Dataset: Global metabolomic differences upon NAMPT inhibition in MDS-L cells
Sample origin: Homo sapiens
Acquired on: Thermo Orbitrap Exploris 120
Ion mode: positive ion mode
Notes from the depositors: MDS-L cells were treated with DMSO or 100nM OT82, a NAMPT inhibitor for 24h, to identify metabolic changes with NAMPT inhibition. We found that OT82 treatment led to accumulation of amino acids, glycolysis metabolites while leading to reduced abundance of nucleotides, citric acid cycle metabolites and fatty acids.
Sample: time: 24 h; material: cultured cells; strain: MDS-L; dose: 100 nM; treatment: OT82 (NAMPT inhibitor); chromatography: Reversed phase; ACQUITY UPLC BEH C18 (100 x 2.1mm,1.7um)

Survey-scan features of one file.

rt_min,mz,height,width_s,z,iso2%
2.04,184.073,8.0e4,12,-,-
2.04,439.231,5.7e4,4,-,-
2.04,246.152,5.4e4,1,-,-
2.04,736.577,5.2e4,4,-,-
2.04,421.220,5.0e4,6,-,-
2.04,793.594,4.7e4,5,-,-
2.04,271.227,4.3e4,6,-,-
2.04,788.617,3.9e4,5,-,-
2.04,393.225,3.9e4,3,-,-
2.04,207.138,3.7e4,3,-,-
2.05,313.237,2.6e5,2,1,-
2.05,746.606,1.8e5,11,1,-
2.05,213.600,1.6e5,2,-,-
2.05,318.300,1.2e5,2,-,-
2.05,785.589,1.0e5,12,-,-
2.05,392.288,1.0e5,9,-,-
2.05,302.284,9.8e4,2,-,-
2.05,240.232,9.6e4,2,-,-
2.05,375.212,9.2e4,2,-,-
2.05,381.252,6.8e4,1,-,-
2.05,474.270,6.6e4,7,-,-
2.05,350.217,6.1e4,1,-,-
2.05,277.216,5.5e4,2,-,-
2.05,411.236,4.7e4,1,-,-
2.05,329.270,4.7e4,3,-,-
2.05,235.114,4.6e4,2,-,-
2.05,355.278,4.4e4,3,-,-
2.05,258.279,3.7e5,2,1,-
2.05,405.285,1.8e5,1,-,-
2.05,327.141,1.6e5,2,-,-
2.05,322.186,1.3e5,2,-,-
2.05,329.316,1.0e5,2,-,-
2.05,440.322,8.0e4,3,-,-
2.05,480.345,5.8e4,4,-,-
2.05,279.193,5.7e4,2,-,-
2.05,316.285,5.3e4,1,-,-
2.05,234.114,4.9e4,2,-,-
2.05,391.209,4.1e4,3,-,-
2.05,418.280,3.5e4,2,-,-
2.06,768.554,2.6e5,11,-,-
2.06,373.220,1.1e5,2,-,-
2.06,445.277,9.0e4,2,-,-
2.06,335.219,8.8e4,11,-,-
2.06,349.199,7.5e4,9,-,-
2.06,702.544,6.5e4,12,-,-
2.06,337.199,5.6e4,7,-,-
2.06,355.211,5.1e4,3,-,-
2.06,441.189,4.8e4,2,-,-
2.06,322.259,4.8e4,4,-,-
2.06,363.214,4.7e4,4,-,-
2.06,430.840,3.9e4,4,-,-
2.06,379.209,3.7e4,2,-,-
2.06,341.262,3.6e4,2,-,-
2.06,828.552,3.1e4,2,-,-
2.06,185.983,3.0e4,2,-,-
2.06,395.204,4.2e5,2,1,-
2.06,228.269,3.3e5,3,1,-
2.06,766.575,1.8e5,12,-,-
2.06,730.539,1.6e5,12,-,-
2.06,291.156,7.8e4,4,-,-
2.06,347.219,6.9e4,3,-,-
2.06,323.183,6.8e4,10,-,-
2.06,407.204,5.1e4,9,-,-
2.06,181.159,3.7e4,2,-,-
2.06,712.527,3.6e4,2,-,-
2.07,85.076,4.4e5,3,-,-
2.07,113.071,3.3e5,1,-,-
2.07,300.290,3.1e5,2,1,-
2.07,783.573,2.3e5,11,-,-
2.07,211.133,1.4e5,3,-,-
2.07,235.190,1.2e5,2,-,-
2.07,301.198,1.2e5,2,-,-
2.07,101.071,1.1e5,3,-,-
2.07,465.210,1.0e5,3,-,-
2.07,282.279,8.4e4,1,-,-
2.07,418.748,7.9e4,12,2,-
2.07,341.157,7.3e4,3,-,-
2.07,279.217,6.7e4,1,-,-
2.07,794.570,6.2e4,6,-,-
2.07,383.259,5.6e4,6,-,-
2.07,199.169,5.6e4,6,-,-
2.07,831.572,4.9e4,4,-,-
2.07,225.196,4.9e4,3,-,-
2.07,347.183,4.7e4,4,-,-
2.07,381.243,4.4e4,4,-,-
2.07,330.228,4.2e4,2,-,-
2.07,164.930,4.0e4,2,-,-
2.07,408.258,3.9e4,2,-,-
2.07,435.235,3.5e4,2,-,-
2.07,368.264,3.4e4,1,-,-
2.07,257.172,3.5e5,2,1,-
2.07,270.316,3.4e5,2,1,-
2.07,348.326,1.3e5,2,-,-
2.07,385.183,1.2e5,2,-,-
2.07,136.022,1.0e5,3,-,-
2.07,769.593,7.5e4,12,-,-
2.07,149.023,5.3e4,2,-,-
2.07,329.193,5.1e4,2,-,-
2.07,269.175,4.5e4,4,-,-
2.07,69.070,8.3e4,1,-,-
